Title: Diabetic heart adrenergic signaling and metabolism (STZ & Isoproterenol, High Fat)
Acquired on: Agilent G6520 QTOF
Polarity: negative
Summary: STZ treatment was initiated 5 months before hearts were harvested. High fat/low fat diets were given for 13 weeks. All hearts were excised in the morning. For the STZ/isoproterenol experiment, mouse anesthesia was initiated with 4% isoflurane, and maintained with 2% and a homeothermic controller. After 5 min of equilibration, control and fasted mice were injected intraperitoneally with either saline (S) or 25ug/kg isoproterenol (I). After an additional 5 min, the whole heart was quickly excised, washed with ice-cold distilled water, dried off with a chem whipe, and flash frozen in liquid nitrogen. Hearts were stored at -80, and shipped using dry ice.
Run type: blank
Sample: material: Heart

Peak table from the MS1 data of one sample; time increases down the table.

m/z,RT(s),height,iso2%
288.912,1969,5.6e2,-
314.906,1969,5.6e2,-
195.813,1970,6.6e2,-
635.209,1971,9.0e2,62
247.044,1973,1.3e3,-
208.071,1973,9.9e2,-
392.292,1973,9.0e2,-
157.123,1973,7.3e2,-
380.902,1973,5.9e2,-
176.900,1974,9.0e2,-
177.040,1974,7.0e2,-
293.180,1975,5.6e2,-
156.952,1975,5.5e2,-
249.035,1975,5.5e2,-
233.000,1976,1.2e3,-
265.148,1977,1.0e3,-
422.229,1977,1.0e3,-
367.242,1977,6.9e2,-
202.052,1977,6.6e2,-
260.923,1978,7.8e2,-
195.910,1978,5.5e2,-
725.517,1979,7.5e2,-
985.000,1979,6.0e2,-
260.919,1979,5.7e2,-
599.234,1980,8.6e2,-
210.933,1980,7.9e2,-
702.513,1980,5.5e2,-
318.881,1981,6.2e2,-
214.915,1981,5.4e2,-
256.237,1982,7.8e2,-
727.527,1982,5.5e2,-
227.202,1983,7.8e2,-
247.048,1984,1.0e3,-
288.910,1984,5.3e2,-
199.806,1985,5.7e2,-
281.249,1986,8.1e2,-
291.085,1986,7.8e2,-
249.031,1986,6.6e2,-
233.045,1987,1.2e3,-
302.928,1987,6.9e2,-
197.809,1988,6.6e2,-
136.934,1990,7.6e2,-
314.904,1990,6.5e2,-
874.712,1991,9.7e2,-
291.090,1991,9.7e2,-
195.905,1991,6.5e2,-
789.994,1991,5.3e2,-
332.268,1992,7.6e2,-
233.925,1992,6.7e2,-
275.108,1993,1.2e3,-
247.051,1993,1.1e3,-
726.521,1993,5.7e2,-
195.909,1993,5.6e2,-
174.955,1993,5.5e2,-
430.978,1994,5.6e2,-
162.839,1994,5.4e2,-
174.059,1995,6.6e2,-
325.185,1995,5.5e2,-
284.272,1995,5.3e2,-
480.972,1995,5.3e2,-
312.909,1997,1.1e3,-
966.000,1998,9.6e2,-
392.287,1998,7.0e2,-
280.984,1998,6.7e2,-
291.085,1999,1.1e3,-
138.941,2000,6.2e2,-
247.046,2001,1.2e3,-
259.921,2001,8.6e2,-
332.273,2001,7.6e2,-
330.971,2001,7.0e2,-
233.043,2002,1.3e3,-
285.101,2002,1.1e3,-
284.268,2002,7.7e2,-
367.242,2002,7.0e2,-
256.236,2003,9.3e2,-
265.148,2004,1.2e3,-
754.606,2004,6.4e2,-
302.931,2004,6.3e2,-
141.016,2005,6.6e2,-
235.001,2006,6.1e2,-
180.990,2006,6.0e2,-
376.844,2007,7.1e2,-
318.883,2007,6.2e2,-
233.001,2008,1.3e3,-
289.059,2008,1.2e3,-
257.926,2008,9.6e2,-
330.976,2008,8.2e2,-
177.043,2009,9.1e2,-
174.954,2009,5.4e2,-
325.027,2010,7.8e2,-
198.958,2011,9.3e2,-
336.903,2011,6.1e2,-
291.090,2013,1.2e3,-
311.167,2013,6.7e2,-
637.209,2013,5.8e2,-
380.976,2014,6.8e2,-
691.983,2014,5.8e2,-
180.994,2014,5.7e2,-
530.966,2014,5.4e2,-
120.040,2016,7.0e2,-
